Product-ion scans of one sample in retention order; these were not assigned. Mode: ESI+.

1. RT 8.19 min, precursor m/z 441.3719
strong (>30%): 441.371
medium (5-30%): 95.089 107.087 121.105 149.133 177.164 191.178 203.179 215.180 233.189 287.242 423.359 438.501 439.504

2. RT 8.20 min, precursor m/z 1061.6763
strong (>30%): 1061.678
medium (5-30%): 333.203 587.359 589.336 603.352 739.461 741.465 755.469 813.478 901.568 933.556 934.556 973.587 974.587

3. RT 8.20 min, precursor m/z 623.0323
strong (>30%): 477.990 540.006 558.017 623.034
medium (5-30%): 331.955 351.961 393.971 413.976 415.972 455.989 457.985 475.994 541.007 620.706

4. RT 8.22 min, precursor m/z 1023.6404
strong (>30%): 340.393
medium (5-30%): 341.396 669.397 693.400 709.428 739.444 779.470 819.507 820.505 865.544 866.551 937.563 977.604 1023.642

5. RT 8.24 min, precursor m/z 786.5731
strong (>30%): 184.074 280.263
medium (5-30%): 138.093 185.078 257.226 263.237 274.251 275.238 281.267 290.247 308.258 388.321 554.492 588.498

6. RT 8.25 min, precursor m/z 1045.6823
strong (>30%): 536.613 1043.658 1045.688
medium (5-30%): 503.262 537.306 573.346 589.326 797.486 867.568 885.569 917.576 955.587 957.606 958.591

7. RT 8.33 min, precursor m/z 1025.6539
strong (>30%): 629.362 669.404 709.430 779.469 867.553 937.564 939.574 1025.654
medium (5-30%): 445.256 557.344 670.399 683.454 780.475 781.473

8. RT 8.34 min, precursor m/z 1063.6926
strong (>30%): 1063.693
medium (5-30%): 477.244 587.351 589.334 603.344 615.342 617.364 739.453 901.580 903.580 904.587 933.570 975.611 1061.705

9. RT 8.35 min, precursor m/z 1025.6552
strong (>30%): 445.252 555.327 629.366 630.366 669.399 739.447 779.473 781.488 849.549 867.557 868.556 939.583 979.617 1025.660

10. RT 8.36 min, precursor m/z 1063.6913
strong (>30%): 903.571 1063.697
medium (5-30%): 405.230 417.220 587.350 589.337 615.356 627.358 629.351 899.584 904.587 917.604 933.560 1061.678

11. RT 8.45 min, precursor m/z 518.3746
strong (>30%): 305.131 361.191 417.254
medium (5-30%): 249.067 306.132 362.195 418.259 473.315
weak (<5%): 363.194 474.319

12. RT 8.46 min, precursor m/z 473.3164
strong (>30%): 305.130 361.192
medium (5-30%): 249.067 306.134 362.195 417.252
weak (<5%): 250.073 363.200 418.255

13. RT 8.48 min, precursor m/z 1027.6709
strong (>30%): 335.218 557.340 629.369 669.393 763.474 781.490 782.487 851.563 869.579 939.586 940.585 1027.670
medium (5-30%): 641.368 941.596

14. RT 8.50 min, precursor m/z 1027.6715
strong (>30%): 629.366 741.457 781.486 869.571 939.585 1027.670
medium (5-30%): 335.217 445.256 557.336 669.398 717.454 782.490 870.582 940.581

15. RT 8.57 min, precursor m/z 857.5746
strong (>30%): 195.098 393.350 411.356 587.357 600.361 617.364 618.365 641.368 656.468 729.455 751.466 769.486 770.490 857.576

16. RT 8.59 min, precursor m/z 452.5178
strong (>30%): 452.517
medium (5-30%): 300.324
weak (<5%): 169.052 200.235 228.270 282.280 282.318 284.328 285.334 297.121 301.322 312.365 364.368 437.447

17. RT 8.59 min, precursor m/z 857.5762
strong (>30%): 429.371 430.374 729.455
medium (5-30%): 417.223 431.381 545.347 577.330 617.368 641.367 711.441 730.453 769.484 770.495 857.575

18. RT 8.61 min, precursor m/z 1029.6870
strong (>30%): 853.505 941.594 942.606 1027.672 1029.687
medium (5-30%): 333.203 335.220 629.370 669.400 739.469 854.512 907.593 923.584 943.612

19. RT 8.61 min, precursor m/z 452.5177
strong (>30%): 452.517
medium (5-30%): 300.326
weak (<5%): 111.120 144.180 145.186 200.237 228.268 282.314 283.298 284.335 301.330 341.261 432.485 450.458

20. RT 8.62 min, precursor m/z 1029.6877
strong (>30%): 335.217 853.510 941.600 942.603 1029.689
medium (5-30%): 333.204 571.357 739.471 755.473 781.487 811.567 854.510 907.591 923.589

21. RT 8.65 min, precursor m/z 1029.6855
strong (>30%): 941.597 942.601 1029.686
medium (5-30%): 335.220 629.368 643.381 669.397 683.440 757.490 781.489 783.499 795.500 853.509 943.601

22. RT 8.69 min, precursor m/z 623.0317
strong (>30%): 477.987 540.006 558.018 623.031
medium (5-30%): 289.943 331.954 351.960 393.970 413.975 415.973 455.987 475.994 541.009 620.706

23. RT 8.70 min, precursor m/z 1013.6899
strong (>30%): 333.205 925.608 926.613 1011.687 1013.693
medium (5-30%): 499.335 739.483 741.485 795.502 837.523 867.598 885.572 907.596 927.628

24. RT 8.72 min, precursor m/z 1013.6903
strong (>30%): 925.606 926.598 1013.694
medium (5-30%): 335.220 557.350 587.360 701.454 727.467 741.492 781.478 851.576 853.576 867.590 907.592

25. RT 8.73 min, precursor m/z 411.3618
strong (>30%): 352.392 394.438 395.444
medium (5-30%): 143.086 159.120 183.119 185.131 199.149 201.166 211.146 253.163 339.373 353.395 356.389

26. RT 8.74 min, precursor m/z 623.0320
strong (>30%): 477.989 540.007 558.018 623.033
medium (5-30%): 289.944 331.954 351.959 393.971 413.976 415.974 455.988 475.994 541.010 620.707

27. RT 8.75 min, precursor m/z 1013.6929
strong (>30%): 741.471 867.579 885.574 886.582 923.593 925.608 926.605 1011.690 1013.691
medium (5-30%): 335.221 683.449 713.452 835.493 924.587

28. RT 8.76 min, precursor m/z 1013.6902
strong (>30%): 585.377 629.365 701.462 725.451 739.474 885.565 923.586 924.578 925.603 1011.678 1013.693
medium (5-30%): 557.335 737.470 743.478

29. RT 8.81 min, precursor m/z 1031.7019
strong (>30%): 943.615 944.620 1031.706
medium (5-30%): 333.200 335.218 589.369 629.366 643.390 687.478 755.470 783.513 871.586 945.617 1029.693

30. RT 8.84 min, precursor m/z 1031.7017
strong (>30%): 741.458 943.612 944.618 1031.702
medium (5-30%): 589.335 629.364 643.382 742.454 755.474 783.497 813.467 871.594 901.568 903.579

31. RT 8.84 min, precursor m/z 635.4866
strong (>30%): 213.074 395.273 547.394 548.397
medium (5-30%): 169.048 323.256 377.196 396.279 495.364 505.381 506.385 617.471 618.475 635.482

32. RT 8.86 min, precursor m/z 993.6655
strong (>30%): 315.193 333.205 445.254 669.401 709.432 725.462 779.470 819.512 849.558 867.565 905.584 907.587 948.621 993.672

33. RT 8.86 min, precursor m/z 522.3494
strong (>30%): 137.096 161.097 189.130 267.272 284.338 296.341 310.110 348.178 366.174 519.364 520.588
medium (5-30%): 95.092 97.103 242.286

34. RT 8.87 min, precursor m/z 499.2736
strong (>30%): 499.273
medium (5-30%): 109.104 131.089 133.102 171.004 177.166 219.176 284.337 296.300 496.547 497.267 497.359 497.544
weak (<5%): 143.084

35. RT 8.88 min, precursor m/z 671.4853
strong (>30%): 431.276 583.395 584.401
medium (5-30%): 211.060 247.132 335.219 337.272 359.257 391.246 418.267 445.291 542.392 653.470 671.484

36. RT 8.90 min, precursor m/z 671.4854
strong (>30%): 431.275 542.390 583.397 584.400 671.483
medium (5-30%): 209.114 303.155 335.217 337.273 432.276 445.295 487.342 531.359 543.395

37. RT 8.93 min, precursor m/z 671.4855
strong (>30%): 543.367 544.368
medium (5-30%): 207.098 263.128 337.273 545.372
weak (<5%): 119.089 335.141 359.254 391.205 431.276 541.346 542.355 583.391

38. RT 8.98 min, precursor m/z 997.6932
strong (>30%): 317.206 335.220 709.436 757.472 797.525 819.498 821.516 889.574 907.582 908.595 909.602 910.611 995.682 997.700

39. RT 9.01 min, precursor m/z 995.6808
strong (>30%): 333.206 335.214 605.369 629.369 669.403 670.399 739.478 757.487 779.476 781.488 907.596 908.594 909.600 995.681

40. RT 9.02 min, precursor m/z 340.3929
strong (>30%): 340.391
medium (5-30%): 282.314 320.322 338.341
weak (<5%): 109.092 163.028 165.123 184.168 263.118 282.273 298.312 316.279 321.336 338.265

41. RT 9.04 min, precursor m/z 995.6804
strong (>30%): 333.202 589.334 629.369 669.401 709.432 741.453 755.463 779.479 781.484 821.525 867.567 907.599 909.607 995.681

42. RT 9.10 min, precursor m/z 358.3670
strong (>30%): 282.314 284.331
medium (5-30%): 283.319 285.333 356.414
weak (<5%): 142.160 354.404 355.410

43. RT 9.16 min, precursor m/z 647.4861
strong (>30%): 211.059 407.277 518.396 519.372 559.395 560.396
medium (5-30%): 209.113 223.132 263.159 313.272 317.208 335.221 391.251 463.337

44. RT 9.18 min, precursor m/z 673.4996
strong (>30%): 433.292 544.405 585.412
medium (5-30%): 211.057 223.133 317.208 335.219 339.282 391.247 434.288 573.483 586.413 587.434 673.505

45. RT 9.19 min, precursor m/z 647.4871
strong (>30%): 519.366 520.370
medium (5-30%): 207.099 263.129 286.140 378.224 407.272 434.289 521.366
weak (<5%): 198.054 253.109 450.332 559.421 560.391

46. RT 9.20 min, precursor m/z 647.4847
strong (>30%): 519.365
medium (5-30%): 207.100 263.123 313.272 520.370
weak (<5%): 264.134 335.261 378.231 407.273 521.378 559.394 645.528

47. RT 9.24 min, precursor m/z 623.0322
strong (>30%): 477.991 540.005 558.016 620.706 623.032
medium (5-30%): 289.943 331.954 351.958 393.970 413.978 415.970 455.986 475.991 541.009

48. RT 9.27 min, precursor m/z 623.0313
strong (>30%): 477.990 540.006 558.016 620.706 623.031
medium (5-30%): 289.945 331.952 351.959 393.970 413.975 415.972 455.985 475.991 541.010

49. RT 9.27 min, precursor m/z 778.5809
strong (>30%): 778.582
medium (5-30%): 184.076 433.300 707.636
weak (<5%): 207.104 317.205 435.324 436.322 577.394 618.417 648.333 706.631 708.645 743.517

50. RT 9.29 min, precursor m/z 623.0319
strong (>30%): 477.987 540.005 620.706 623.031
medium (5-30%): 289.943 331.952 351.958 393.971 413.974 415.973 455.988 475.992 541.013 558.015

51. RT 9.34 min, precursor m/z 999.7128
strong (>30%): 335.219 823.536 893.617 911.627 912.627 999.708
medium (5-30%): 317.209 429.255 445.257 475.270 599.379 641.403 739.482 741.484

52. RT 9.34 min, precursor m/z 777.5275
strong (>30%): 433.306
medium (5-30%): 184.073 333.204 434.307 436.322 463.286 505.333 615.425 617.414 689.435 706.633 707.631 744.526 777.529

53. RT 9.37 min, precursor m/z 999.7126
strong (>30%): 557.345 629.365 669.397 757.488 781.491 823.538 869.577 893.615 911.624 912.627 999.717
medium (5-30%): 335.216 717.456 783.492

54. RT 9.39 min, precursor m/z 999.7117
strong (>30%): 335.219 405.225 445.255 605.360 629.372 669.402 717.459 757.491 783.497 853.591 871.583 911.626 912.626 999.713

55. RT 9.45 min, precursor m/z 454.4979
strong (>30%): 300.325
medium (5-30%): 301.330 452.516
weak (<5%): 282.315 302.328 338.372

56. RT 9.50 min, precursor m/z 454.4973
strong (>30%): 300.325
medium (5-30%): 282.313 301.327 452.518
weak (<5%): 283.326 338.377

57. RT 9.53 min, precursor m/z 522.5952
strong (>30%): 522.595
medium (5-30%): 268.294 270.313 296.333
weak (<5%): 150.041 239.233 267.154 267.266 269.306 282.298 282.319 284.337 354.363 520.568

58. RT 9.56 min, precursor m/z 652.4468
strong (>30%): 439.202 495.265 551.328 649.738
medium (5-30%): 328.351 383.148 384.138 440.203 496.268 497.264 552.328 607.385 608.401 650.746

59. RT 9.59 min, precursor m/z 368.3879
strong (>30%): 368.387
medium (5-30%): 97.100 127.111 300.327 366.416
weak (<5%): 166.076 366.373

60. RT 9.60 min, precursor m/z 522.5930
strong (>30%): 522.594
medium (5-30%): 256.301 268.303 520.575
weak (<5%): 212.206 239.235 250.248 267.262 269.303 296.329 310.346 328.356 352.356 356.390

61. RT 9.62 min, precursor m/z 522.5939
strong (>30%): 522.594
medium (5-30%): 239.236 267.270 296.332 328.359
weak (<5%): 109.096 156.169 244.107 256.301 268.265 268.291 330.189 352.341 520.586

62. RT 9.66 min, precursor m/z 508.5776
strong (>30%): 508.577
medium (5-30%): 254.245 256.263 337.314
weak (<5%): 256.301 267.271 282.275 284.290 284.332 299.311 310.311 356.394 491.486 506.561

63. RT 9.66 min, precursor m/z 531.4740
strong (>30%): 531.473
medium (5-30%): 529.455
weak (<5%): 123.082 123.118 189.153 254.285 278.241 384.380 424.832 475.564 504.190

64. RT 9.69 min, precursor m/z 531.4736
strong (>30%): 531.473
medium (5-30%): 529.457
weak (<5%): 135.118 197.115 251.057 279.175 290.301 298.340 308.321 310.355 395.208 528.535 528.574 529.369

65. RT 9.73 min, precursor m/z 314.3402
strong (>30%): 282.315
medium (5-30%): 184.206 226.251 227.254 240.262 244.264 254.284 268.295 283.315 314.339
weak (<5%): 114.126 142.160 170.185 294.324

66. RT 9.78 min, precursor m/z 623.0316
strong (>30%): 540.007 620.705 623.032
medium (5-30%): 300.326 331.954 393.969 413.977 415.978 455.990 457.979 475.993 477.988 541.006 558.014

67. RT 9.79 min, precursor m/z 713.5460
strong (>30%): 433.306
medium (5-30%): 434.308 713.546
weak (<5%): 435.316 451.318 497.281 587.401 669.440 695.539

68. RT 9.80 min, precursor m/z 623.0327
strong (>30%): 477.990 540.004 620.705 623.031
medium (5-30%): 300.325 331.955 351.965 393.971 413.975 415.978 455.986 475.995 541.005 558.015

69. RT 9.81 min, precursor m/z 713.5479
strong (>30%): 433.306 713.548
medium (5-30%): 434.312 435.316
weak (<5%): 695.536

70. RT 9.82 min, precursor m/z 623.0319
strong (>30%): 477.985 540.006 620.707 623.031
medium (5-30%): 287.948 300.325 301.327 331.956 393.974 415.969 455.986 475.995 541.014 558.019

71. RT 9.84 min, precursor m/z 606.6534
strong (>30%): 606.653
medium (5-30%): 267.267 284.328 296.331 323.329 590.663 604.635
weak (<5%): 209.111 296.298 310.347 328.363 340.393 352.391 604.487

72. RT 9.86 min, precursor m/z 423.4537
strong (>30%): 97.103 111.119 125.135 128.061 144.142 254.287 267.262 284.335 285.338 338.337 338.383 352.359 392.389 394.399

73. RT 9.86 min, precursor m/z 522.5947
strong (>30%): 522.594
medium (5-30%): 208.209 254.295 264.267 267.269 268.300 270.314 520.588
weak (<5%): 282.287 286.275 296.334 300.334 328.357 354.407

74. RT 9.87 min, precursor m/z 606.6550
strong (>30%): 606.652
medium (5-30%): 177.093 195.102 267.275 268.270 296.336 323.327 352.380 479.266 590.664
weak (<5%): 237.112 284.319 588.594 604.677

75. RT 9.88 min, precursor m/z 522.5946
strong (>30%): 522.594
medium (5-30%): 267.266 268.295 270.311 272.290 296.330 328.354
weak (<5%): 109.104 208.206 239.239 269.306 282.306 310.342 520.586

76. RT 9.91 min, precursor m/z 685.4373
strong (>30%): 685.432
medium (5-30%): 423.204 629.365
weak (<5%): 197.074 219.138 226.950 241.061 308.272 393.319 571.424 573.306 574.308 630.378 631.390

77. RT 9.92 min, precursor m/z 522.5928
strong (>30%): 522.594
medium (5-30%): 267.273 268.296 270.317 296.326 328.359
weak (<5%): 146.109 170.193 254.282 256.298 282.316 298.312 506.568 520.567

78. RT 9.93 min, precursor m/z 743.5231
strong (>30%): 335.218 431.292 433.309 655.430
medium (5-30%): 247.128 317.210 377.316 432.293 434.311 490.307 503.319 574.391 656.443 743.527

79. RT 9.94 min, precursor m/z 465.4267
strong (>30%): 465.425
weak (<5%): 164.146 186.225 256.304 297.245 298.344 324.331 338.384 340.394 356.381 375.225 462.430 463.300 463.429

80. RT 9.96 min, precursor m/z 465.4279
strong (>30%): 465.428
weak (<5%): 158.151 159.155 183.175 184.183 225.075 295.147 297.233 338.388 340.390 356.392 356.423 368.377 385.302

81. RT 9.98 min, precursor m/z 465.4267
strong (>30%): 465.427
weak (<5%): 109.102 183.181 211.126 271.305 295.166 297.243 338.377 356.381 422.444 446.470 448.442 463.229 463.317

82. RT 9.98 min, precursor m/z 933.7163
strong (>30%): 845.628 846.633 915.698 916.701 933.721
medium (5-30%): 247.131 335.222 635.467 653.481 680.495 693.503 804.618 805.612 847.639

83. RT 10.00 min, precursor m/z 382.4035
strong (>30%): 382.403
medium (5-30%): 340.394 380.425
weak (<5%): 112.110 116.102 179.114 231.024 256.247 310.348 312.325 336.356 338.382 339.380 380.390

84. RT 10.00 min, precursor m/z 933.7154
strong (>30%): 335.218 653.478 845.629 846.632 847.641 915.704 933.724
medium (5-30%): 317.204 485.356 635.460 680.499 804.638 916.703 917.703

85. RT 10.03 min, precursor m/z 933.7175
strong (>30%): 680.500 845.633 846.627 915.707 933.712
medium (5-30%): 335.219 621.486 635.462 653.474 681.505 764.584 804.621 847.627 916.708

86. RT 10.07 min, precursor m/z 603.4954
strong (>30%): 603.495
weak (<5%): 155.072 165.091 197.083 209.156 267.274 284.333 323.325 326.367 340.389 435.319 577.334 588.631 600.503

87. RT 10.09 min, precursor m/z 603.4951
strong (>30%): 603.495
weak (<5%): 123.115 177.125 267.265 294.283 308.275 323.188 323.325 340.347 424.420 435.308 436.313 515.436 601.558

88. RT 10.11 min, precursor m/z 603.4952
strong (>30%): 603.495
weak (<5%): 109.105 126.062 161.129 164.922 177.055 235.046 256.219 267.266 323.336 341.126 436.307 529.380 601.497

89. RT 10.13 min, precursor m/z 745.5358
strong (>30%): 433.307 434.309 657.447
medium (5-30%): 247.132 335.218 435.318 505.324 658.461 659.454 727.529 745.531
weak (<5%): 436.320 616.425 743.481

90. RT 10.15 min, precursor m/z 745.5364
strong (>30%): 433.306 657.448
medium (5-30%): 247.129 335.218 434.310 435.319 492.323 505.330 658.453 727.524 745.536
weak (<5%): 317.207 506.332 728.529

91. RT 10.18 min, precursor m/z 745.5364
strong (>30%): 433.307
medium (5-30%): 335.219 434.309 435.314 492.321 493.322 505.329 616.446 617.447 657.449 658.450 745.537
weak (<5%): 506.332 728.537

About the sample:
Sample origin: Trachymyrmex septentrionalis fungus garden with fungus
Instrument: maXis
Sample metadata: method: C18 reverse phase, ESI positive, maXis Q-TOF; extract: dichloromethane-methanol 2:1; material: fungus garden; strain: JKS1884
Project: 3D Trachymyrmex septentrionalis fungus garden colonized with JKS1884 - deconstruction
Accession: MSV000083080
